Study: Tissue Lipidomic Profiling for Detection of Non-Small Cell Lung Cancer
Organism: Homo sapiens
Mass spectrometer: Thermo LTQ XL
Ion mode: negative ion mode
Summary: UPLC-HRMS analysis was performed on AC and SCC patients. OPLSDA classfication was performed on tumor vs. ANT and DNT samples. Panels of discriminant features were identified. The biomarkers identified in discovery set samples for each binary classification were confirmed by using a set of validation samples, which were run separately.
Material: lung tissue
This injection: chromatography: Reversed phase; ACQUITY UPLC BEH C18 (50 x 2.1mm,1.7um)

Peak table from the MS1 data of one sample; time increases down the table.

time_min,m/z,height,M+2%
5.16,1093.626,5.0e5,49
5.16,193.023,4.7e5,-
5.16,1167.698,2.7e5,-
5.16,804.532,2.6e5,-
5.16,159.030,1.9e5,-
5.18,732.483,7.8e5,-
5.18,998.627,6.8e5,-
5.18,265.056,5.9e5,-
5.18,1002.599,4.5e5,-
5.18,896.557,4.2e5,-
5.18,792.519,4.0e5,-
5.18,927.578,3.6e5,-
5.18,295.084,3.5e5,-
5.18,1001.600,3.5e5,-
5.18,904.550,3.2e5,-
5.18,295.049,2.2e5,-
5.18,322.083,2.0e5,-
5.18,135.970,1.9e5,-
5.18,116.846,1.8e5,-
5.20,848.555,8.7e5,-
5.20,139.006,5.9e5,-
5.20,585.329,5.7e5,-
5.20,878.545,5.6e5,-
5.20,633.477,4.3e5,-
5.20,910.553,3.2e5,-
5.20,185.046,2.0e5,-
5.20,116.848,1.9e5,-
5.20,116.960,1.3e5,-
5.20,116.957,1.3e5,-
5.20,179.859,1.1e5,-
5.24,736.518,9.2e5,-
5.24,892.546,5.4e5,-
5.24,182.035,3.1e5,-
5.24,659.493,3.0e5,-
5.24,936.555,2.4e5,-
5.24,136.890,1.7e5,-
5.24,360.715,1.6e5,-
5.24,176.858,1.4e5,-
5.24,301.085,1.2e5,-
5.24,355.105,1.0e5,-
5.27,323.079,7.3e5,-
5.27,686.477,4.5e5,-
5.27,971.596,3.9e5,-
5.27,174.860,2.0e5,-
5.27,173.046,1.6e5,-
5.27,178.858,1.5e5,-
5.27,249.042,1.4e5,-
5.27,209.849,1.2e5,-
5.30,1033.642,9.1e5,22
5.30,874.572,2.7e5,-
5.30,351.074,2.2e5,-
5.30,952.584,2.1e5,-
5.30,922.561,1.7e5,-
5.30,587.328,1.6e5,-
5.30,150.030,1.4e5,-
5.30,981.572,1.3e5,-
5.30,210.848,1.1e5,-
5.30,1152.710,1.0e5,-
5.30,1121.658,9.9e4,-
5.30,189.041,9.6e4,-
5.30,666.060,8.7e4,-
5.30,189.030,7.0e4,-
5.32,279.053,3.2e5,-
5.32,972.569,3.0e5,-
5.32,931.534,2.3e5,-
5.32,134.864,1.9e5,-
5.32,187.041,1.2e5,-
5.32,207.041,9.1e4,-
5.32,129.054,9.1e4,-
5.34,763.535,3.7e5,-
5.34,766.503,1.9e5,-
5.34,956.577,1.3e5,-
5.34,1175.636,1.3e5,-
5.34,902.569,1.3e5,-
5.34,226.037,1.1e5,-
5.34,222.041,1.0e5,-
5.34,196.983,8.6e4,-
5.36,135.030,2.8e5,-
5.36,459.060,1.3e5,-
5.36,906.576,1.2e5,-
5.36,164.993,7.7e4,-
5.38,812.546,5.7e5,-
5.38,109.998,1.3e5,-
5.38,829.571,1.1e5,-
5.38,950.567,9.9e4,-
5.38,136.003,8.4e4,-
5.38,350.078,7.8e4,-
5.38,1112.626,7.1e4,-
5.40,712.493,8.1e5,13
5.40,882.576,3.1e5,-
5.40,733.484,1.1e5,-
5.40,901.507,9.3e4,-
5.40,232.988,7.0e4,-
5.40,1017.610,5.4e4,-
5.42,382.088,1.6e5,-
5.42,362.714,1.1e5,-
5.42,210.078,5.3e4,-
5.46,1027.615,6.5e5,21
5.46,983.627,4.3e5,-
5.46,215.837,1.0e5,-
5.46,1005.610,8.5e4,-
5.46,236.105,7.3e4,-
5.49,762.532,8.3e5,-
5.49,777.519,2.8e5,-
5.49,991.594,1.0e5,-
5.49,210.030,8.5e4,-
5.49,779.523,7.1e4,-
5.49,159.055,6.2e4,-
5.52,763.562,3.7e5,16
5.52,838.561,7.7e4,-
5.52,208.848,7.1e4,-
5.52,190.025,5.2e4,-
5.54,186.066,9.2e4,-
5.54,1171.748,8.2e4,-
5.54,170.081,7.9e4,-
5.54,208.062,7.4e4,-
5.54,195.030,6.4e4,-
5.54,187.014,6.1e4,-
5.56,224.803,5.8e5,-
5.56,226.801,3.9e5,-
5.56,316.739,3.6e5,-
5.56,318.737,1.6e5,-
5.56,156.056,1.4e5,-
5.56,132.055,1.4e5,-
5.56,120.055,1.2e5,-
5.56,260.058,1.0e5,-
5.56,804.537,8.1e4,-
5.56,294.179,6.5e4,-
5.58,762.506,4.5e5,-
5.58,935.568,1.5e5,-
5.58,191.045,1.0e5,-
5.58,868.534,9.0e4,-
5.58,135.055,7.1e4,-
5.58,170.046,6.5e4,-
5.58,839.564,6.1e4,-
5.60,184.062,9.0e4,-
5.60,1024.605,8.5e4,-
5.60,913.554,8.2e4,-
5.60,162.066,8.0e4,-
5.62,893.557,3.6e5,-
5.62,982.593,1.2e5,-
5.62,1087.620,1.1e5,-
5.62,188.009,8.5e4,-
5.62,233.047,7.6e4,-
5.62,780.520,6.5e4,-
5.62,212.129,5.6e4,-
5.62,299.919,5.5e4,-
5.62,202.025,5.5e4,-
5.62,532.303,5.5e4,-
5.64,1173.762,2.5e5,-
5.64,109.039,2.3e5,-
5.64,165.905,1.1e5,-
5.64,742.503,8.8e4,-
5.64,764.513,6.9e4,-
5.66,808.551,1.9e5,-
5.66,144.056,1.8e5,-
5.66,668.467,1.8e5,-
5.66,912.551,1.7e5,-
5.66,927.578,1.6e5,-
5.66,922.613,8.2e4,-
5.66,164.034,6.3e4,-
5.66,841.528,6.2e4,-
5.69,738.509,8.4e5,14
5.69,106.040,1.5e5,-
5.69,918.550,1.3e5,-
5.69,289.073,1.2e5,-
5.69,116.034,8.8e4,-
5.69,1088.623,7.3e4,-
5.69,150.019,5.4e4,-
5.72,776.523,1.7e5,-
5.72,694.482,8.8e4,-
5.72,164.046,7.0e4,-
5.72,735.563,6.2e4,-
5.72,198.066,6.2e4,-
5.74,148.050,1.9e5,-
5.74,255.844,1.2e5,-
5.74,228.798,9.1e4,-
5.74,147.055,8.4e4,-
5.74,867.544,6.8e4,-
5.74,113.023,6.1e4,-
5.74,237.041,5.7e4,-
5.74,257.842,5.2e4,-
5.76,876.579,4.3e5,-
5.76,753.517,2.3e5,-
5.76,862.544,2.1e5,-
5.76,724.492,1.9e5,-
5.76,147.030,1.2e5,-
5.76,216.013,9.8e4,-
5.76,1089.632,9.5e4,-
5.78,1175.776,2.2e5,41
5.78,1068.671,2.1e5,-
5.78,163.907,1.8e5,-
5.78,143.070,6.1e4,-
5.78,903.595,5.6e4,-
5.80,123.901,1.7e5,-
5.80,191.035,5.2e4,-
5.82,195.067,8.7e4,-
5.82,201.041,7.5e4,-
5.82,170.071,7.0e4,-
5.84,836.581,2.1e5,-
